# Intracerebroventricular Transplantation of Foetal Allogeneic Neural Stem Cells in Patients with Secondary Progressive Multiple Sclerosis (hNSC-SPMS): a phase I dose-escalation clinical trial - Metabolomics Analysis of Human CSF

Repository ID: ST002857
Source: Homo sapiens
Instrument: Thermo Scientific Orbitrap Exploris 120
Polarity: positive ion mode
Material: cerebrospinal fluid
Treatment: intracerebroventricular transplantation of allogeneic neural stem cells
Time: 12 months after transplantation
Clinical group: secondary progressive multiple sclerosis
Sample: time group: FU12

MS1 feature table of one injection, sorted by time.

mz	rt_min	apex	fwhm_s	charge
357.049	2.99	9.1e4	1	-
597.202	2.99	4.0e4	2	-
326.877	2.99	3.8e4	6	-
447.100	2.99	2.8e5	2	1
80.050	3.00	6.4e5	22	-
731.131	3.00	1.2e5	2	1
69.045	3.00	1.2e5	13	-
732.225	3.00	1.2e5	2	-
725.123	3.00	1.7e5	2	1
799.118	3.00	3.6e4	1	-
501.376	3.01	5.9e5	2	1
83.060	3.01	2.1e5	1	-
775.157	3.01	1.9e5	4	1
685.187	3.01	1.6e5	4	1
496.421	3.01	1.5e5	3	1
256.263	3.01	1.3e5	1	-
676.865	3.01	8.7e4	7	-
482.154	3.01	5.4e4	10	-
636.149	3.01	4.6e4	6	-
797.183	3.01	2.5e5	2	1
472.902	3.01	2.2e5	7	-
452.395	3.02	1.4e5	2	1
792.228	3.02	9.4e4	2	1
705.213	3.02	4.4e4	4	-
305.157	3.02	3.7e4	19	-
619.099	3.02	3.3e5	2	1
608.877	3.02	2.6e5	7	-
614.143	3.02	9.9e4	2	-
744.852	3.02	8.0e4	7	-
391.342	3.02	5.3e4	2	-
408.368	3.02	1.7e5	2	1
723.361	3.02	7.8e4	4	1
245.226	3.02	4.8e4	1	-
110.020	3.03	4.9e5	22	-
455.334	3.03	1.7e5	2	1
110.522	3.03	4.6e4	2	-
369.298	3.04	7.0e5	2	1
85.076	3.04	3.6e5	2	-
695.097	3.04	1.1e5	3	1
364.342	3.04	9.5e4	1	1
110.071	3.04	8.1e4	2	-
111.092	3.04	7.4e4	1	-
861.074	3.05	1.0e5	2	1
633.455	3.05	7.1e4	1	1
325.271	3.05	6.6e4	5	-
122.071	3.05	4.5e4	2	-
114.074	3.05	6.5e5	2	1
523.098	3.05	5.7e5	2	1
725.099	3.05	4.3e5	2	1
579.106	3.05	1.7e5	4	1
613.148	3.05	1.6e5	1	-
475.004	3.05	9.5e4	2	1
563.075	3.05	9.2e4	2	1
618.153	3.05	8.2e4	2	1
793.086	3.05	7.6e4	2	1
546.114	3.05	7.4e4	2	1
567.061	3.05	6.8e4	2	1
788.616	3.05	5.8e4	15	-
929.062	3.05	5.3e4	2	1
507.066	3.05	4.9e4	2	-
651.105	3.05	3.9e4	2	-
693.088	3.05	3.9e4	1	1
845.113	3.06	2.2e5	3	1
639.101	3.06	1.7e5	2	1
840.158	3.06	1.5e5	4	1
375.063	3.06	4.7e4	2	-
101.035	3.06	4.2e4	2	-
124.087	3.06	3.9e5	1	-
113.071	3.06	3.7e5	3	-
711.128	3.06	3.6e5	1	1
83.060	3.06	2.1e5	1	-
764.160	3.06	1.3e5	2	1
706.173	3.06	1.2e5	2	-
573.147	3.06	1.0e5	2	1
589.429	3.06	9.8e4	1	1
769.115	3.06	7.7e4	2	1
101.071	3.06	6.1e4	3	-
568.192	3.06	4.7e4	2	1
729.123	3.06	3.6e4	2	1
671.221	3.06	4.9e4	1	-
644.190	3.07	7.1e5	2	1
799.162	3.07	5.7e5	3	1
727.144	3.07	9.1e4	2	1
672.222	3.07	5.8e4	1	-
762.181	3.07	5.6e4	3	-
671.129	3.07	3.6e4	2	-
794.207	3.07	2.8e5	2	1
835.124	3.07	1.2e5	2	1
745.154	3.08	2.8e5	3	1
545.403	3.08	1.1e5	2	1
404.236	3.08	1.1e5	18	1
540.447	3.08	5.1e4	2	-
655.104	3.08	3.7e4	2	-
783.167	3.08	3.9e5	3	1
743.175	3.08	5.0e4	3	-
905.080	3.08	4.8e4	2	1
763.181	3.08	4.4e4	3	1
871.202	3.08	3.8e4	3	1
778.212	3.09	1.0e5	3	1
744.176	3.09	4.0e4	3	1
653.125	3.09	3.6e4	4	1
614.143	3.09	3.4e5	2	1
124.087	3.09	3.0e5	1	-
695.097	3.09	1.7e5	2	1
501.376	3.09	1.6e5	2	1
83.060	3.09	1.1e5	1	-
496.421	3.09	5.2e4	2	-
567.892	3.09	4.7e4	11	-
690.141	3.09	3.9e4	4	-
659.288	3.09	3.7e4	1	-
364.931	3.09	3.6e4	12	-
109.023	3.10	4.2e4	13	-
760.822	3.10	3.7e4	12	-
472.902	3.10	2.1e5	11	1
352.898	3.10	1.2e5	12	-
369.122	3.10	9.0e4	2	-
363.930	3.10	8.6e4	11	-
499.905	3.10	6.3e4	11	-
422.882	3.10	4.7e4	11	-
608.877	3.11	2.4e5	11	-
387.133	3.11	2.4e5	2	1
457.350	3.11	2.3e5	1	1
624.848	3.11	5.4e4	11	-
294.939	3.11	6.1e5	12	-
124.087	3.11	3.6e5	1	-
540.890	3.11	2.8e5	11	-
85.076	3.11	1.9e5	2	-
83.060	3.11	1.6e5	1	-
329.160	3.11	6.8e4	11	1
692.835	3.11	5.6e4	11	-
474.940	3.11	5.4e4	11	-
406.953	3.11	4.6e4	11	-
515.102	3.11	3.1e5	1	1
237.080	3.11	1.3e5	1	-
597.117	3.11	1.2e5	2	1
431.917	3.11	1.0e5	11	-
498.167	3.11	9.3e4	1	-
567.116	3.11	8.0e4	2	1
449.114	3.11	5.5e4	1	-
110.522	3.11	4.3e4	3	-
845.113	3.12	6.1e5	1	1
408.309	3.12	3.2e5	2	1
413.324	3.12	2.9e5	2	1
102.128	3.12	2.6e5	26	-
226.180	3.12	1.4e5	2	-
182.985	3.12	1.2e5	22	-
170.096	3.12	1.0e5	22	-
522.204	3.12	9.2e4	1	-
228.196	3.12	9.1e4	1	-
184.986	3.12	7.8e4	14	-
676.865	3.12	7.0e4	11	-
141.959	3.12	4.8e4	10	-
805.121	3.12	4.5e4	2	1
242.925	3.12	4.2e4	10	-
244.191	3.12	3.7e4	1	-
429.089	3.12	3.6e5	2	1
840.158	3.12	3.1e5	2	1
88.112	3.12	7.3e4	17	-
703.455	3.12	6.6e4	3	1
376.319	3.12	6.1e4	2	-
869.191	3.12	4.3e4	1	-
677.177	3.12	4.2e4	1	-
868.190	3.12	4.0e4	1	-
635.880	3.12	3.8e4	5	-
447.100	3.13	4.6e5	2	1
469.081	3.13	1.3e5	1	1
537.069	3.13	7.0e4	1	-
415.342	3.13	5.1e4	1	-
154.990	3.13	8.6e4	22	-
523.322	3.13	5.7e4	1	-
880.827	3.13	3.9e4	2	-
488.873	3.14	1.0e5	11	-
284.910	3.14	3.8e4	11	-
369.298	3.14	2.2e5	2	1
710.168	3.14	8.4e4	11	1
859.165	3.15	2.3e5	2	1
110.522	3.15	3.6e4	1	-
552.197	3.15	2.3e5	2	1
854.210	3.15	6.7e4	1	-
704.193	3.15	4.8e4	2	-
705.212	3.15	4.3e4	4	-
705.193	3.15	3.8e4	2	1
113.071	3.15	3.3e5	2	-
124.087	3.15	3.0e5	1	-
709.149	3.15	2.8e5	4	1
83.060	3.15	2.2e5	1	-
709.168	3.15	1.9e5	11	-
557.153	3.15	1.1e5	2	1
777.233	3.15	5.5e4	3	-
696.097	3.15	4.7e4	3	-
778.231	3.15	4.6e4	4	1
787.090	3.15	4.5e4	1	1
179.093	3.15	3.9e4	9	-
125.071	3.15	3.7e4	5	-
163.098	3.16	8.4e4	1	-
126.103	3.16	7.0e4	1	-
101.071	3.16	5.1e4	1	-
675.423	3.16	1.9e5	3	1
670.468	3.16	8.1e4	2	1
627.119	3.16	7.8e4	4	-
671.221	3.16	5.2e4	2	-
905.080	3.16	4.8e4	2	1
581.114	3.16	3.8e4	5	-
776.233	3.17	7.5e4	5	-
781.188	3.17	2.1e5	5	1
763.084	3.17	7.8e4	1	1
788.617	3.17	6.5e4	2	-
767.136	3.17	3.7e4	3	1
408.309	3.18	1.4e5	2	1
616.140	3.18	1.3e5	2	1
597.117	3.18	1.2e5	2	1
228.196	3.18	7.9e4	2	-
244.191	3.18	5.8e4	1	-
226.180	3.18	4.5e4	2	-
87.092	3.18	2.1e5	1	-
111.092	3.18	9.0e4	2	-
97.076	3.18	7.9e4	2	-
124.087	3.19	2.9e5	1	-
83.060	3.19	2.4e5	1	-
101.071	3.19	8.3e4	1	-
153.113	3.19	4.2e4	3	-
693.117	3.19	3.6e4	5	1
571.168	3.19	2.7e5	1	1
218.920	3.20	8.4e4	14	-
744.853	3.20	7.3e4	6	-
566.889	3.20	4.0e5	12	-
912.198	3.20	1.3e5	4	1
575.106	3.20	9.1e4	9	1
649.146	3.20	7.3e4	2	1
542.928	3.20	3.8e4	11	-
702.864	3.20	2.5e5	11	-
917.153	3.20	1.3e5	4	1
764.160	3.20	4.4e4	2	1
89.507	3.21	1.3e5	22	-
838.839	3.21	1.3e5	6	-
83.060	3.21	1.2e5	1	-
498.902	3.22	7.0e5	11	-
635.072	3.22	2.8e5	2	1
770.851	3.22	1.6e5	6	1
420.885	3.22	1.5e5	11	-
783.167	3.22	8.2e4	2	1
906.826	3.22	6.5e4	5	-
354.895	3.22	4.8e4	11	-
596.169	3.22	4.1e4	4	-
634.876	3.22	2.4e5	12	-
103.955	3.22	1.7e5	2	-
597.117	3.22	9.2e4	3	1
556.860	3.22	7.4e4	11	-
100.076	3.22	5.3e4	22	-
127.087	3.22	3.9e4	12	-
663.140	3.23	1.2e5	2	1
216.923	3.23	2.6e5	12	-
521.204	3.24	2.1e5	1	1
845.113	3.24	1.2e5	2	1
840.158	3.24	7.2e4	1	-
841.158	3.24	6.2e4	2	-
842.156	3.24	5.4e4	2	1
427.221	3.24	4.8e4	22	-
319.224	3.24	3.8e4	8	-
579.106	3.24	8.2e4	3	1
299.062	3.24	5.0e4	2	-
794.207	3.24	4.9e4	2	1
802.161	3.24	3.9e4	2	1
859.165	3.24	2.0e5	2	1
799.163	3.24	1.3e5	2	-
248.148	3.24	8.2e4	2	2
709.148	3.24	8.2e4	2	1
854.210	3.24	5.5e4	2	-
140.068	3.25	1.6e5	2	-
797.380	3.25	8.8e4	4	1
935.163	3.25	7.7e4	2	1
267.268	3.25	5.2e4	2	-
268.661	3.25	4.1e4	2	-
479.371	3.25	1.1e5	1	1
871.398	3.25	7.1e4	9	1
726.100	3.25	6.7e4	2	1
381.298	3.25	4.1e4	2	-
630.175	3.26	5.2e5	2	1
124.087	3.26	2.9e5	1	-
83.060	3.26	1.9e5	1	-
861.074	3.26	4.3e4	2	1
703.117	3.26	3.2e5	2	1
657.112	3.26	1.7e5	2	1
639.101	3.26	1.5e5	2	1
567.061	3.26	4.1e4	2	1
763.084	3.27	3.9e5	2	1
783.167	3.27	3.3e5	2	1
655.104	3.27	1.1e5	2	1
725.099	3.27	1.0e5	2	-
717.079	3.27	8.9e4	2	1
778.212	3.27	8.6e4	2	1
853.054	3.27	4.0e4	2	1
785.066	3.27	1.2e5	2	1
715.154	3.27	6.1e4	4	-
664.286	3.28	4.2e5	2	1
663.140	3.28	5.8e4	1	-
103.956	3.28	1.6e5	7	-
931.205	3.28	7.0e4	2	1
710.168	3.28	6.7e4	2	-
702.214	3.29	3.6e5	2	1
775.157	3.29	1.5e5	2	1
363.930	3.29	6.1e4	2	-
729.152	3.29	5.9e4	1	-
841.158	3.29	5.1e4	1	-
667.177	3.29	1.5e5	2	1
488.873	3.29	7.7e4	2	-
521.204	3.29	5.0e4	1	-
845.113	3.29	1.5e5	1	-
114.073	3.29	1.3e5	3	-
847.112	3.29	8.7e4	1	-
87.092	3.30	3.2e5	1	-
299.062	3.31	5.4e5	2	-
614.165	3.31	4.1e5	4	1
616.141	3.31	2.7e5	1	-
373.081	3.31	2.6e5	2	-
375.095	3.31	1.7e5	2	-
617.120	3.31	6.5e5	3	-
429.089	3.31	4.4e5	2	-
770.126	3.31	3.8e5	2	-
207.032	3.31	3.1e5	2	-
190.071	3.31	2.8e5	1	-
149.045	3.31	2.6e5	3	-
449.114	3.31	2.0e5	3	-
158.413	3.31	1.7e5	2	-
809.586	3.31	1.6e5	3	-
596.138	3.31	1.5e5	2	-
243.071	3.31	1.4e5	1	-
651.122	3.32	5.9e5	3	1
691.110	3.32	3.6e5	2	1
167.055	3.32	3.4e5	2	-
227.955	3.32	3.2e5	2	-
620.125	3.32	2.9e5	2	-
298.082	3.32	2.3e5	3	-
249.059	3.32	2.3e5	2	-
225.043	3.32	1.9e5	2	-
603.105	3.32	1.6e5	2	-
431.917	3.32	1.4e5	3	-
264.090	3.32	3.7e5	3	-
299.079	3.32	2.2e5	2	-
665.088	3.32	1.7e5	2	-
281.047	3.32	1.7e5	3	-
242.074	3.32	1.6e5	3	-
308.026	3.33	4.9e5	3	-
598.153	3.33	3.2e5	2	-
73.046	3.33	1.9e5	2	-
130.159	3.33	1.6e5	26	-
659.224	3.33	4.3e5	3	1
281.052	3.33	2.9e5	3	-
80.037	3.33	2.7e5	5	-
771.124	3.33	2.6e5	3	-
430.090	3.33	9.3e4	1	-
769.125	3.33	6.0e5	3	-
595.138	3.33	2.6e5	5	-
520.139	3.33	2.1e5	3	-
322.078	3.33	2.1e5	3	-
261.131	3.33	1.7e5	1	-
114.073	3.34	3.1e5	2	-
667.177	3.34	2.3e5	3	-
147.984	3.34	1.6e5	2	-
80.050	3.34	6.5e5	2	-
561.128	3.35	5.6e5	21	-
702.214	3.35	4.6e5	2	1
69.045	3.35	1.7e5	2	-
912.198	3.35	1.6e5	1	-
627.119	3.35	1.4e5	1	-
914.196	3.35	1.1e5	1	-
105.954	3.35	8.3e4	2	-
555.176	3.35	2.5e5	3	-
709.168	3.35	2.2e5	2	-
775.156	3.35	1.5e5	2	1
918.154	3.35	1.4e5	3	1
692.139	3.35	9.9e4	4	1
720.207	3.35	8.5e4	1	-
808.223	3.35	7.3e4	1	-
853.134	3.35	5.9e4	1	-
116.143	3.35	5.2e4	2	-
714.250	3.35	5.0e4	1	-
671.135	3.35	4.6e4	1	-
610.185	3.35	3.8e4	2	-
413.091	3.35	3.7e4	1	-
689.162	3.35	3.6e4	2	-
780.191	3.36	6.7e5	2	1
331.284	3.36	3.2e5	3	1
693.118	3.36	2.3e5	2	1
87.092	3.36	1.2e5	1	-
797.380	3.36	1.1e5	3	1
465.127	3.36	9.8e4	2	-
411.094	3.36	9.0e4	21	-
166.097	3.36	8.6e4	1	-
727.143	3.36	7.0e4	1	-
84.045	3.36	6.7e4	1	-
125.071	3.36	6.5e4	2	-
669.175	3.36	6.5e4	2	1
503.107	3.36	5.9e4	2	-
84.081	3.36	5.6e4	1	-
105.043	3.36	5.5e4	2	-
745.154	3.36	1.5e5	2	-
917.153	3.36	1.2e5	5	-
719.206	3.36	1.0e5	2	-
696.115	3.36	4.6e4	1	-
